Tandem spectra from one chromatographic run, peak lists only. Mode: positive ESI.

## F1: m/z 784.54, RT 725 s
[
peak 432.71 / 25;
peak 548.58 / 67;
peak 550.51 / 109;
peak 552.39 / 43;
peak 608.57 / 36;
peak 664.42 / 153;
peak 665.76 / 102;
peak 666.42 / 869;
peak 668.31 / 999;
peak 724.33 / 262;
peak 725.44 / 50;
peak 726.36 / 404;
peak 747.50 / 29;
peak 765.34 / 40;
peak 766.38 / 27
]

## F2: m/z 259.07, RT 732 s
[
peak 80.66 / 64;
peak 82.68 / 45;
peak 140.74 / 54;
peak 154.83 / 30;
peak 198.75 / 985;
peak 199.89 / 192;
peak 200.73 / 999;
peak 240.94 / 59
]

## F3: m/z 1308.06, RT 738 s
[
peak 956.14 / 90;
peak 958.17 / 110;
peak 1072.05 / 72;
peak 1074.07 / 83;
peak 1130.01 / 82;
peak 1132.04 / 176;
peak 1133.98 / 107;
peak 1188.02 / 333;
peak 1189.95 / 999;
peak 1191.92 / 671;
peak 1238.03 / 89;
peak 1240.09 / 44;
peak 1245.94 / 116;
peak 1247.95 / 688;
peak 1249.94 / 572;
peak 1253.89 / 75;
peak 1270.18 / 52;
peak 1272.17 / 52
]

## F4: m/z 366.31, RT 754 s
[
peak 184.92 / 81;
peak 202.95 / 743;
peak 203.97 / 54;
peak 305.02 / 999;
peak 306.07 / 134;
peak 306.97 / 46;
peak 308.69 / 54;
peak 335.05 / 47;
peak 347.07 / 816;
peak 348.04 / 119;
peak 349.07 / 30
]

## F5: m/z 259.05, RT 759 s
[
peak 80.67 / 64;
peak 82.71 / 47;
peak 140.71 / 59;
peak 154.90 / 30;
peak 198.76 / 957;
peak 199.91 / 193;
peak 200.73 / 999;
peak 239.99 / 24;
peak 240.94 / 68
]

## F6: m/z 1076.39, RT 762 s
[
peak 955.89 / 212;
peak 957.36 / 279;
peak 958.20 / 999;
peak 959.60 / 701;
peak 960.32 / 819;
peak 1008.36 / 301;
peak 1016.32 / 333;
peak 1017.42 / 442;
peak 1018.29 / 439;
peak 1029.36 / 151;
peak 1039.31 / 220;
peak 1041.19 / 300;
peak 1046.09 / 241;
peak 1051.91 / 135;
peak 1052.80 / 149;
peak 1056.74 / 232;
peak 1057.47 / 290;
peak 1058.26 / 186
]

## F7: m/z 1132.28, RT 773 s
[
peak 780.36 / 223;
peak 782.38 / 359;
peak 784.48 / 124;
peak 1012.35 / 115;
peak 1013.33 / 164;
peak 1014.19 / 732;
peak 1015.34 / 243;
peak 1016.12 / 999;
peak 1063.38 / 131;
peak 1064.31 / 212;
peak 1072.47 / 131;
peak 1073.45 / 221;
peak 1074.40 / 180;
peak 1095.39 / 115;
peak 1096.36 / 132;
peak 1112.99 / 99;
peak 1113.51 / 109;
peak 1114.23 / 102
]

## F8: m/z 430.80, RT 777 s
[
peak 196.71 / 448;
peak 198.74 / 346;
peak 254.82 / 56;
peak 256.75 / 83;
peak 311.13 / 53;
peak 311.91 / 51;
peak 312.70 / 452;
peak 313.81 / 70;
peak 314.67 / 999;
peak 315.83 / 61;
peak 362.76 / 72;
peak 370.77 / 168;
peak 371.91 / 115;
peak 372.68 / 712;
peak 373.86 / 60;
peak 387.20 / 46;
peak 412.10 / 56;
peak 413.10 / 89
]

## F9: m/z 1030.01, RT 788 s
[
peak 796.43 / 873;
peak 798.41 / 628;
peak 902.51 / 344;
peak 910.45 / 623;
peak 911.45 / 594;
peak 912.50 / 978;
peak 913.52 / 982;
peak 960.41 / 710;
peak 961.46 / 416;
peak 970.46 / 999;
peak 971.43 / 795;
peak 972.39 / 354;
peak 992.42 / 390;
peak 992.99 / 295;
peak 995.17 / 311;
peak 1010.46 / 541;
peak 1011.27 / 739;
peak 1012.34 / 326
]

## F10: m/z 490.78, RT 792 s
[
peak 196.75 / 37;
peak 198.86 / 46;
peak 254.73 / 230;
peak 256.75 / 629;
peak 258.73 / 255;
peak 364.89 / 26;
peak 370.79 / 71;
peak 372.59 / 829;
peak 373.98 / 142;
peak 374.65 / 999;
peak 422.85 / 67;
peak 430.75 / 79;
peak 431.92 / 73;
peak 432.69 / 198;
peak 453.85 / 41;
peak 454.92 / 33;
peak 471.76 / 25;
peak 473.25 / 52
]

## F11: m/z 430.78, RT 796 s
[
peak 196.77 / 451;
peak 198.77 / 356;
peak 254.78 / 63;
peak 256.82 / 85;
peak 311.10 / 58;
peak 311.93 / 43;
peak 312.72 / 456;
peak 313.83 / 58;
peak 314.67 / 999;
peak 315.85 / 59;
peak 362.41 / 42;
peak 370.75 / 154;
peak 371.91 / 93;
peak 372.68 / 714;
peak 373.97 / 40;
peak 387.19 / 40;
peak 412.13 / 53;
peak 413.13 / 71
]

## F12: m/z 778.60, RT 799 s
[
peak 496.42 / 69;
peak 544.62 / 42;
peak 546.48 / 90;
peak 598.59 / 32;
peak 604.55 / 26;
peak 659.55 / 47;
peak 660.42 / 202;
peak 662.37 / 999;
peak 718.41 / 46;
peak 719.43 / 41;
peak 720.37 / 308;
peak 724.34 / 66;
peak 759.19 / 22;
peak 760.37 / 53;
peak 761.48 / 22
]

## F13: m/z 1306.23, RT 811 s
[
peak 956.21 / 142;
peak 1130.12 / 147;
peak 1132.16 / 114;
peak 1186.04 / 241;
peak 1187.99 / 999;
peak 1189.92 / 782;
peak 1236.19 / 155;
peak 1238.02 / 147;
peak 1245.93 / 545;
peak 1247.81 / 575;
peak 1248.40 / 124;
peak 1249.93 / 146;
peak 1251.92 / 372;
peak 1268.16 / 106;
peak 1270.10 / 155;
peak 1281.83 / 135;
peak 1285.94 / 107;
peak 1287.00 / 116
]

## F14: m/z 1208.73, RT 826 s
[
peak 1081.39 / 256;
peak 1089.29 / 539;
peak 1090.32 / 472;
peak 1091.16 / 347;
peak 1091.99 / 882;
peak 1139.19 / 614;
peak 1140.26 / 630;
peak 1148.12 / 262;
peak 1149.21 / 939;
peak 1150.20 / 700;
peak 1161.31 / 195;
peak 1171.40 / 347;
peak 1172.98 / 867;
peak 1174.06 / 505;
peak 1178.20 / 337;
peak 1183.76 / 231;
peak 1189.10 / 999;
peak 1190.02 / 598
]

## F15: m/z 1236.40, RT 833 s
[
peak 1117.32 / 339;
peak 1118.29 / 854;
peak 1119.24 / 548;
peak 1120.22 / 999;
peak 1166.41 / 654;
peak 1167.30 / 503;
peak 1168.16 / 475;
peak 1175.79 / 389;
peak 1177.25 / 616;
peak 1178.22 / 588;
peak 1189.30 / 373;
peak 1200.67 / 714;
peak 1201.61 / 539;
peak 1206.67 / 319;
peak 1211.93 / 383;
peak 1212.72 / 409;
peak 1216.50 / 366;
peak 1217.30 / 795
]

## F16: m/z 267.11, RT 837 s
[
peak 133.87 / 96;
peak 135.92 / 58;
peak 149.93 / 23;
peak 150.81 / 41;
peak 176.97 / 42;
peak 198.74 / 999;
peak 202.95 / 649;
peak 204.02 / 22;
peak 206.77 / 264;
peak 208.77 / 533;
peak 219.92 / 62;
peak 236.99 / 26;
peak 248.06 / 93;
peak 248.96 / 127;
peak 249.95 / 27;
peak 250.89 / 71
]

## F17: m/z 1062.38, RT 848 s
[
peak 943.47 / 348;
peak 944.40 / 558;
peak 945.53 / 698;
peak 946.37 / 999;
peak 993.39 / 453;
peak 994.40 / 353;
peak 1002.10 / 248;
peak 1002.82 / 302;
peak 1003.50 / 449;
peak 1004.18 / 587;
peak 1015.47 / 215;
peak 1025.20 / 256;
peak 1026.56 / 200;
peak 1027.32 / 296;
peak 1028.16 / 217;
peak 1031.94 / 228;
peak 1038.51 / 207;
peak 1043.16 / 484
]

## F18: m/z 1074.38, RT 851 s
[
peak 954.47 / 176;
peak 955.45 / 323;
peak 956.33 / 775;
peak 957.38 / 399;
peak 958.31 / 999;
peak 1004.74 / 205;
peak 1005.45 / 227;
peak 1006.31 / 289;
peak 1014.26 / 185;
peak 1014.86 / 193;
peak 1015.44 / 270;
peak 1016.23 / 528;
peak 1037.26 / 264;
peak 1038.19 / 195;
peak 1039.33 / 345;
peak 1050.09 / 304;
peak 1055.15 / 575;
peak 1056.00 / 201
]

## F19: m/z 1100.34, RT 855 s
[
peak 981.30 / 561;
peak 982.33 / 654;
peak 983.32 / 999;
peak 984.33 / 905;
peak 1030.57 / 282;
peak 1031.34 / 466;
peak 1032.24 / 532;
peak 1039.32 / 255;
peak 1040.38 / 485;
peak 1041.31 / 827;
peak 1042.33 / 516;
peak 1063.36 / 598;
peak 1064.28 / 330;
peak 1065.15 / 623;
peak 1066.54 / 255;
peak 1070.04 / 428;
peak 1080.96 / 708;
peak 1081.82 / 540
]

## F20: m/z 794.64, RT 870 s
[
peak 513.30 / 152;
peak 562.62 / 88;
peak 611.50 / 62;
peak 621.51 / 84;
peak 666.51 / 72;
peak 668.41 / 159;
peak 675.55 / 143;
peak 676.41 / 383;
peak 677.59 / 197;
peak 678.38 / 999;
peak 726.34 / 366;
peak 733.38 / 63;
peak 734.37 / 520;
peak 735.42 / 570;
peak 736.42 / 413;
peak 757.34 / 66;
peak 775.23 / 96;
peak 776.49 / 146
]

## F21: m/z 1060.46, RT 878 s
[
peak 941.47 / 240;
peak 942.39 / 714;
peak 943.41 / 491;
peak 944.37 / 999;
peak 991.22 / 240;
peak 992.15 / 963;
peak 1000.20 / 356;
peak 1001.50 / 397;
peak 1002.34 / 621;
peak 1013.31 / 370;
peak 1023.30 / 362;
peak 1024.25 / 275;
peak 1025.21 / 305;
peak 1030.14 / 274;
peak 1035.98 / 189;
peak 1036.54 / 332;
peak 1041.22 / 670;
peak 1041.99 / 203
]

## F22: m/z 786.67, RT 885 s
[
peak 550.62 / 77;
peak 552.57 / 85;
peak 554.66 / 39;
peak 660.53 / 47;
peak 666.40 / 274;
peak 667.69 / 120;
peak 668.41 / 999;
peak 669.58 / 132;
peak 670.41 / 821;
peak 717.46 / 35;
peak 718.51 / 94;
peak 726.40 / 257;
peak 727.41 / 42;
peak 728.32 / 452;
peak 739.60 / 37;
peak 749.58 / 49;
peak 767.42 / 78;
peak 768.40 / 66
]

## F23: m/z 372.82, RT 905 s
[
peak 180.94 / 24;
peak 244.86 / 30;
peak 253.89 / 47;
peak 254.71 / 487;
peak 255.86 / 22;
peak 256.71 / 999;
peak 257.98 / 28;
peak 304.97 / 55;
peak 311.91 / 37;
peak 312.87 / 78;
peak 313.93 / 143;
peak 314.93 / 174;
peak 316.01 / 37;
peak 328.05 / 52;
peak 329.04 / 48;
peak 353.95 / 59;
peak 355.06 / 127;
peak 356.14 / 77
]

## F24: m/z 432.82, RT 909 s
[
peak 196.72 / 338;
peak 198.72 / 639;
peak 200.83 / 173;
peak 256.85 / 123;
peak 306.91 / 80;
peak 312.77 / 137;
peak 314.72 / 914;
peak 315.90 / 303;
peak 316.71 / 999;
peak 317.86 / 101;
peak 364.92 / 184;
peak 372.68 / 387;
peak 373.88 / 240;
peak 374.67 / 956;
peak 375.89 / 83;
peak 396.83 / 110;
peak 414.12 / 83;
peak 415.10 / 100
]

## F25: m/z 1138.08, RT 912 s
[
peak 1010.41 / 313;
peak 1018.18 / 458;
peak 1019.54 / 538;
peak 1020.30 / 999;
peak 1021.41 / 307;
peak 1022.24 / 659;
peak 1068.29 / 756;
peak 1069.34 / 355;
peak 1070.19 / 281;
peak 1077.93 / 259;
peak 1078.65 / 347;
peak 1079.36 / 288;
peak 1080.33 / 238;
peak 1100.41 / 242;
peak 1102.30 / 251;
peak 1103.43 / 242;
peak 1118.21 / 240;
peak 1119.08 / 412
]

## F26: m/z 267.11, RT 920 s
[
peak 133.95 / 42;
peak 135.87 / 56;
peak 149.90 / 22;
peak 150.90 / 38;
peak 176.97 / 35;
peak 198.73 / 999;
peak 202.95 / 315;
peak 206.78 / 245;
peak 208.76 / 524;
peak 220.00 / 35;
peak 248.07 / 72;
peak 248.98 / 130;
peak 249.99 / 44;
peak 250.88 / 116;
peak 251.94 / 26;
peak 252.85 / 32
]

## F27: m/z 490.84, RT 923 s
[
peak 196.77 / 36;
peak 198.77 / 46;
peak 254.72 / 202;
peak 256.71 / 625;
peak 258.71 / 247;
peak 370.73 / 81;
peak 371.85 / 50;
peak 372.64 / 791;
peak 373.87 / 112;
peak 374.66 / 999;
peak 422.78 / 87;
peak 430.78 / 86;
peak 431.90 / 101;
peak 432.71 / 241;
peak 453.90 / 64;
peak 454.83 / 39;
peak 472.08 / 41;
peak 473.06 / 50
]

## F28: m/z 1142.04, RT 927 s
[
peak 1004.40 / 231;
peak 1014.20 / 405;
peak 1022.20 / 484;
peak 1024.23 / 999;
peak 1025.33 / 249;
peak 1026.28 / 514;
peak 1072.20 / 792;
peak 1073.28 / 390;
peak 1074.29 / 321;
peak 1082.29 / 432;
peak 1083.30 / 296;
peak 1094.39 / 225;
peak 1104.31 / 215;
peak 1106.39 / 367;
peak 1107.33 / 221;
peak 1117.34 / 235;
peak 1118.62 / 220;
peak 1123.21 / 392
]

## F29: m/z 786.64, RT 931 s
[
peak 550.47 / 123;
peak 552.53 / 135;
peak 554.57 / 37;
peak 660.50 / 51;
peak 666.38 / 335;
peak 667.96 / 326;
peak 668.48 / 999;
peak 669.92 / 370;
peak 670.47 / 788;
peak 717.59 / 61;
peak 718.51 / 124;
peak 726.33 / 291;
peak 727.46 / 70;
peak 728.34 / 499;
peak 739.66 / 42;
peak 749.59 / 42;
peak 767.40 / 68;
peak 768.44 / 48
]

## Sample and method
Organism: Candida catenulata
Instrument: LTQ FT
Sample: material: microbial culture; method: flow-probe liquid microjunction sampling, LTQ FT, MS1
Dataset: 40 Microbial Strains Worldwide Real-Time Metabolomics Using Flow-Probe Raw Thermo Files
Accession: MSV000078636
